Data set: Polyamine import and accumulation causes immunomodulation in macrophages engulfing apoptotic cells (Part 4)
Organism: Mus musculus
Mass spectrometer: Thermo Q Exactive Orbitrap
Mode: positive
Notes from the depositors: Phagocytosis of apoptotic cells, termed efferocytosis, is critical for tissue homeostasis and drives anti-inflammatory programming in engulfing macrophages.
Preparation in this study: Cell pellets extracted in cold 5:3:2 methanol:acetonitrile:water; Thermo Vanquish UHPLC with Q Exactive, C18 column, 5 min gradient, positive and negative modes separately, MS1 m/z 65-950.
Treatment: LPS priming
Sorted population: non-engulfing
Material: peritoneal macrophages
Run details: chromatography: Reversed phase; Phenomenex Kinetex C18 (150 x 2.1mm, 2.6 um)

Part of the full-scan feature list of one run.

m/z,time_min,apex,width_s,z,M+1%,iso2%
218.033,0.59,2.8e5,2,-,-,-
239.966,0.59,2.7e5,1,-,-,-
214.917,0.59,2.3e5,2,-,-,-
71.030,0.59,2.2e5,2,-,-,-
118.050,0.59,1.9e5,2,-,-,-
192.061,0.59,1.8e5,2,-,-,-
114.498,0.59,1.7e5,2,-,-,-
143.048,0.59,1.6e5,2,-,-,-
280.993,0.59,1.3e5,1,-,-,-
211.983,0.59,1.2e5,2,-,-,-
209.946,0.59,6.1e5,2,-,-,-
282.904,0.59,5.0e5,1,-,-,-
298.877,0.59,4.9e5,1,-,-,-
339.903,0.59,3.3e5,2,-,-,-
157.170,0.59,2.2e5,1,-,-,-
147.113,0.59,2.2e5,1,-,-,-
117.139,0.59,2.1e5,3,-,-,-
372.881,0.60,1.4e6,1,-,-,-
440.868,0.60,1.3e6,2,-,-,-
204.957,0.60,8.2e5,1,-,-,-
132.987,0.60,6.8e5,2,-,-,-
350.892,0.60,6.3e5,1,-,-,-
170.957,0.61,1.1e6,2,-,-,-
124.037,0.61,9.7e5,4,-,-,-
272.944,0.61,9.1e5,2,-,-,-
508.856,0.61,7.9e5,2,-,-,-
576.843,0.61,6.0e5,2,-,-,-
408.918,0.61,5.6e5,1,-,-,-
340.931,0.61,5.4e5,1,-,-,-
644.830,0.61,5.0e5,2,-,-,-
476.905,0.61,3.8e5,1,-,-,-
268.961,0.61,3.5e5,1,-,-,-
224.927,0.61,2.0e5,1,-,-,-
173.078,0.61,1.8e5,1,-,-,-
812.829,0.61,1.6e6,1,-,-,-
764.832,0.61,1.6e6,2,-,-,-
778.836,0.61,1.5e6,1,-,-,-
631.866,0.61,1.4e6,1,-,-,-
703.363,0.61,1.3e6,1,-,-,-
805.344,0.61,1.3e6,1,-,-,-
